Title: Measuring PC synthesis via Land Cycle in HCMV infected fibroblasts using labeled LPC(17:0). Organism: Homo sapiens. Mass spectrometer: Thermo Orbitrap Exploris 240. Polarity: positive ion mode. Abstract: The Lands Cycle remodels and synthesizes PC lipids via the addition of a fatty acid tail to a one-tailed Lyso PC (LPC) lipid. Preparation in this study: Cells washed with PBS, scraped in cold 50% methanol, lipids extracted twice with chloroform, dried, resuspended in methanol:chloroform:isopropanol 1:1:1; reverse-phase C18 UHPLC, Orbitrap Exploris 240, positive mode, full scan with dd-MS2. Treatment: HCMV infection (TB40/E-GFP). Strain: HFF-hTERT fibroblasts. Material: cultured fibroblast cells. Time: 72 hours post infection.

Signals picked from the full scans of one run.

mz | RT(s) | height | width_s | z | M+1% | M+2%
738.5424 | 479 | 3.2e5 | 6 | - | - | -
888.6481 | 479 | 2.8e5 | 13 | - | - | -
843.6542 | 479 | 2.3e5 | 13 | - | - | -
1407.1000 | 479 | 2.3e5 | 6 | - | - | -
754.6554 | 479 | 1.8e5 | 5 | - | - | -
878.5854 | 480 | 9.9e5 | 7 | - | - | -
777.6191 | 480 | 7.0e5 | 9 | 1 | 44 | -
818.5663 | 480 | 3.4e5 | 6 | - | - | -
811.1007 | 481 | 5.9e5 | 6 | - | - | -
831.6943 | 481 | 3.2e5 | 11 | 1 | 76 | -
523.5194 | 481 | 3.0e5 | 4 | - | - | -
768.6651 | 481 | 2.2e5 | 10 | - | - | -
578.5223 | 481 | 2.1e5 | 7 | - | - | -
670.6347 | 481 | 1.7e5 | 13 | - | - | -
895.5761 | 481 | 3.3e5 | 7 | - | - | -
891.7476 | 481 | 1.8e5 | 29 | - | - | -
879.5888 | 482 | 5.2e5 | 9 | - | - | -
639.4963 | 482 | 2.3e5 | 8 | - | - | -
666.5711 | 482 | 1.6e5 | 11 | - | - | -
773.6536 | 482 | 6.4e5 | 6 | 1 | 50 | -
806.5674 | 482 | 6.4e5 | 5 | - | - | -
828.6934 | 482 | 2.0e5 | 5 | - | - | -
781.5923 | 482 | 1.8e5 | 4 | - | - | -
793.6731 | 482 | 1.5e5 | 9 | - | - | -
796.6661 | 483 | 9.5e5 | 7 | 1 | 50 | -
819.6531 | 483 | 3.1e5 | 14 | - | - | -
536.1652 | 483 | 2.3e5 | 20 | - | - | -
672.5777 | 483 | 2.3e5 | 27 | - | - | -
603.4883 | 483 | 1.7e5 | 13 | - | - | -
532.4651 | 483 | 1.5e5 | 8 | - | - | -
838.5598 | 483 | 1.5e5 | 5 | - | - | -
904.6015 | 484 | 2.4e5 | 11 | - | - | -
821.6498 | 484 | 4.3e5 | 6 | - | - | -
807.5697 | 484 | 2.3e5 | 6 | - | - | -
723.6680 | 484 | 1.7e5 | 4 | - | - | -
817.6412 | 485 | 1.0e6 | 10 | 1 | 67 | -
812.5431 | 485 | 4.4e5 | 19 | - | - | -
798.5380 | 485 | 4.0e5 | 5 | - | - | -
742.5742 | 485 | 3.9e5 | 8 | 1 | 50 | -
549.4878 | 486 | 6.5e5 | 4 | 1 | 25 | -
668.6183 | 486 | 4.6e5 | 4 | 1 | 48 | -
704.5583 | 486 | 3.5e5 | 6 | 1 | 52 | -
818.6834 | 486 | 1.3e5 | 6 | - | - | -
866.5897 | 486 | 1.3e5 | 5 | - | - | -
837.6839 | 486 | 4.9e5 | 9 | - | - | -
589.4808 | 486 | 4.4e5 | 5 | 1 | 48 | -
568.5660 | 486 | 2.8e5 | 3 | - | - | -
703.5738 | 486 | 1.5e5 | 4 | - | - | -
760.6196 | 487 | 7.0e5 | 12 | 1 | 47 | -
598.5123 | 487 | 3.7e5 | 36 | - | - | -
823.6042 | 487 | 3.1e5 | 14 | - | - | -
610.5768 | 487 | 1.6e5 | 7 | - | - | -
822.6358 | 487 | 5.8e5 | 21 | 1 | 57 | -
818.5935 | 487 | 1.9e5 | 10 | - | - | -
483.2718 | 487 | 1.7e5 | 4 | - | - | -
726.5417 | 487 | 1.5e5 | 4 | - | - | -
471.4046 | 487 | 1.3e5 | 4 | - | - | -
563.4277 | 487 | 1.3e5 | 7 | - | - | -
835.6860 | 488 | 1.6e5 | 4 | - | - | -
395.2259 | 488 | 1.4e5 | 9 | - | - | -
1202.7924 | 489 | 3.0e5 | 4 | - | - | -
1153.8293 | 489 | 5.7e5 | 5 | 1 | 81 | 33
804.5901 | 489 | 2.8e5 | 7 | - | - | -
682.5747 | 489 | 2.0e5 | 12 | - | - | -
816.5739 | 489 | 1.7e5 | 5 | - | - | -
503.4311 | 489 | 1.4e5 | 5 | - | - | -
960.7348 | 490 | 2.4e5 | 4 | 1 | 73 | -
813.5456 | 490 | 2.3e5 | 13 | - | - | -
832.2403 | 490 | 1.5e5 | 6 | - | - | -
706.5729 | 490 | 1.5e5 | 4 | - | - | -
795.6540 | 490 | 1.4e5 | 7 | - | - | -
802.5739 | 490 | 4.4e5 | 9 | - | - | -
781.6390 | 490 | 2.8e5 | 44 | - | - | -
864.6480 | 491 | 9.4e5 | 13 | 1 | 62 | -
1281.9365 | 491 | 8.0e5 | 7 | 1 | 105 | 42
1428.0241 | 491 | 7.2e5 | 3 | - | - | -
607.3906 | 491 | 7.1e5 | 8 | 1 | 40 | -
1184.7981 | 491 | 6.1e5 | 4 | 1 | 77 | -
602.4889 | 491 | 5.7e5 | 67 | - | - | -
575.5033 | 491 | 5.3e5 | 9 | 1 | 53 | -
1427.0203 | 491 | 4.8e5 | 4 | - | - | -
761.7125 | 491 | 4.6e5 | 10 | - | - | -
904.7597 | 491 | 3.6e5 | 21 | - | - | -
694.6348 | 491 | 3.6e5 | 8 | - | - | -
793.5949 | 491 | 2.8e5 | 20 | - | - | -
636.4684 | 491 | 2.7e5 | 32 | - | - | -
884.7550 | 491 | 2.5e5 | 16 | - | - | -
694.4958 | 491 | 2.4e5 | 10 | - | - | -
1269.1077 | 491 | 2.4e5 | 17 | - | - | -
701.4103 | 491 | 2.4e5 | 13 | - | - | -
581.5613 | 491 | 2.0e5 | 3 | - | - | -
817.6729 | 491 | 1.7e5 | 4 | - | - | -
1309.9690 | 492 | 5.8e5 | 7 | 1 | 111 | 48
1229.0166 | 492 | 4.1e5 | 4 | - | - | -
637.5604 | 492 | 4.1e5 | 24 | - | - | -
852.6467 | 492 | 4.0e5 | 12 | 1 | 79 | -
826.6850 | 492 | 3.6e5 | 5 | - | - | -
762.5588 | 492 | 2.8e5 | 3 | - | - | -
702.5875 | 492 | 2.4e5 | 19 | - | - | -
836.6976 | 492 | 1.9e5 | 4 | - | - | -
786.6317 | 492 | 1.8e5 | 9 | - | - | -
828.6719 | 492 | 1.6e5 | 7 | - | - | -
836.5436 | 492 | 1.6e5 | 14 | - | - | -
537.4875 | 492 | 1.6e5 | 7 | - | - | -
1086.3231 | 492 | 5.2e5 | 23 | 1 | 90 | 103
849.6215 | 492 | 2.5e5 | 17 | - | - | -
1247.0340 | 492 | 2.2e5 | 20 | - | - | -
455.4004 | 493 | 4.9e5 | 24 | - | - | -
762.6264 | 493 | 2.3e5 | 25 | - | - | -
712.6086 | 493 | 1.7e5 | 14 | - | - | -
825.6839 | 494 | 8.4e5 | 7 | - | - | -
774.5391 | 494 | 5.1e5 | 5 | 1 | 53 | -
624.6420 | 494 | 3.5e5 | 3 | - | - | -
638.6566 | 494 | 2.6e5 | 5 | - | - | -
862.6299 | 494 | 2.6e5 | 18 | - | - | -
610.6248 | 494 | 2.5e5 | 4 | - | - | -
885.7873 | 494 | 2.4e5 | 3 | - | - | -
589.5555 | 494 | 2.4e5 | 4 | - | - | -
675.5531 | 494 | 2.3e5 | 9 | - | - | -
803.5774 | 494 | 2.3e5 | 9 | - | - | -
792.5658 | 494 | 2.1e5 | 5 | - | - | -
398.3629 | 494 | 2.0e5 | 32 | - | - | -
575.5512 | 494 | 2.0e5 | 11 | - | - | -
716.6030 | 494 | 2.0e5 | 21 | - | - | -
856.7588 | 494 | 2.0e5 | 5 | - | - | -
706.5384 | 494 | 1.9e5 | 4 | - | - | -
467.3733 | 494 | 2.2e5 | 7 | - | - | -
634.5409 | 494 | 2.0e5 | 3 | - | - | -
864.7274 | 495 | 2.2e5 | 14 | - | - | -
773.6698 | 495 | 1.4e5 | 4 | - | - | -
820.5829 | 495 | 9.5e5 | 6 | 1 | 46 | -
754.6916 | 495 | 6.6e5 | 10 | 1 | 62 | -
877.6394 | 495 | 2.1e5 | 5 | - | - | -
842.5636 | 495 | 1.7e5 | 4 | - | - | -
863.6350 | 495 | 1.4e5 | 6 | - | - | -
801.6877 | 496 | 5.1e5 | 6 | 1 | 56 | -
626.2345 | 496 | 2.7e5 | 14 | - | - | -
1295.3645 | 497 | 9.7e5 | 4 | 1 | 96 | 89
1294.3640 | 497 | 7.2e5 | 4 | - | - | -
911.8028 | 497 | 7.1e5 | 4 | 1 | 66 | -
624.2359 | 497 | 4.3e5 | 27 | - | - | -
630.6190 | 497 | 3.2e5 | 4 | - | - | -
839.6812 | 497 | 3.1e5 | 6 | - | - | -
235.1692 | 497 | 2.1e5 | 27 | - | - | -
426.3191 | 497 | 1.9e5 | 2 | - | - | -
1460.2027 | 497 | 1.7e5 | 6 | - | - | -
1429.1654 | 497 | 3.8e5 | 6 | 1 | 96 | 84
1457.1981 | 497 | 3.5e5 | 5 | 1 | 88 | -
648.6291 | 497 | 2.2e5 | 4 | - | - | -
900.6491 | 497 | 2.1e5 | 4 | - | - | -
823.1610 | 497 | 1.4e5 | 4 | - | - | -
641.5465 | 498 | 9.7e5 | 20 | - | - | -
701.6374 | 498 | 5.9e5 | 20 | - | - | -
203.0811 | 498 | 4.0e5 | 4 | - | - | -
836.1688 | 498 | 3.9e5 | 7 | - | - | -
740.6759 | 498 | 2.0e5 | 9 | - | - | -
843.6567 | 498 | 1.9e5 | 12 | - | - | -
622.5008 | 498 | 1.1e5 | 3 | - | - | -
617.5449 | 498 | 9.1e5 | 47 | - | - | -
903.6538 | 498 | 8.1e5 | 8 | 1 | 53 | 18
752.6400 | 498 | 2.4e5 | 26 | - | - | -
1433.1720 | 498 | 1.7e5 | 6 | - | - | -
773.5918 | 498 | 1.2e5 | 5 | - | - | -
893.6251 | 499 | 2.0e5 | 6 | - | - | -
768.5895 | 500 | 5.0e5 | 12 | - | - | -
824.6157 | 500 | 4.4e5 | 5 | - | - | -
928.7601 | 500 | 3.2e5 | 24 | 1 | 67 | -
641.5116 | 500 | 2.8e5 | 29 | - | - | -
531.4445 | 500 | 2.7e5 | 28 | - | - | -
687.4782 | 500 | 2.7e5 | 24 | - | - | -
846.6242 | 500 | 2.5e5 | 17 | 1 | 55 | -
971.6415 | 500 | 2.1e5 | 11 | - | - | -
873.6414 | 500 | 1.4e5 | 13 | - | - | -
636.5228 | 500 | 1.3e5 | 11 | - | - | -
502.4102 | 500 | 1.3e5 | 7 | - | - | -
636.5572 | 500 | 9.3e5 | 34 | - | - | -
635.4652 | 500 | 6.7e5 | 28 | - | - | -
824.6523 | 500 | 5.9e5 | 12 | 1 | 56 | 19
778.5727 | 500 | 4.4e5 | 9 | 1 | 49 | -
776.6425 | 500 | 4.2e5 | 14 | - | - | -
1217.9971 | 500 | 4.0e5 | 15 | - | - | -
618.5456 | 500 | 3.6e5 | 6 | - | - | -
794.6502 | 500 | 3.0e5 | 27 | - | - | -
598.5400 | 500 | 2.8e5 | 4 | - | - | -
897.6363 | 500 | 2.6e5 | 8 | - | - | -
849.6209 | 500 | 2.0e5 | 11 | - | - | -
660.5557 | 500 | 2.0e5 | 5 | - | - | -
832.7015 | 500 | 1.9e5 | 6 | - | - | -
850.6268 | 500 | 1.8e5 | 12 | - | - | -
735.5738 | 500 | 1.7e5 | 6 | - | - | -
341.2687 | 500 | 1.6e5 | 24 | - | - | -
842.5915 | 500 | 1.4e5 | 24 | - | - | -
920.6439 | 500 | 1.4e5 | 13 | - | - | -
841.7315 | 500 | 1.4e5 | 6 | - | - | -
816.5750 | 500 | 1.4e5 | 4 | - | - | -
809.5872 | 500 | 1.1e5 | 5 | - | - | -
791.6589 | 501 | 9.3e5 | 53 | - | - | -
829.6496 | 501 | 6.8e5 | 13 | 1 | 27 | -
601.5203 | 501 | 5.4e5 | 51 | - | - | -
872.7337 | 501 | 4.3e5 | 9 | 1 | 48 | -
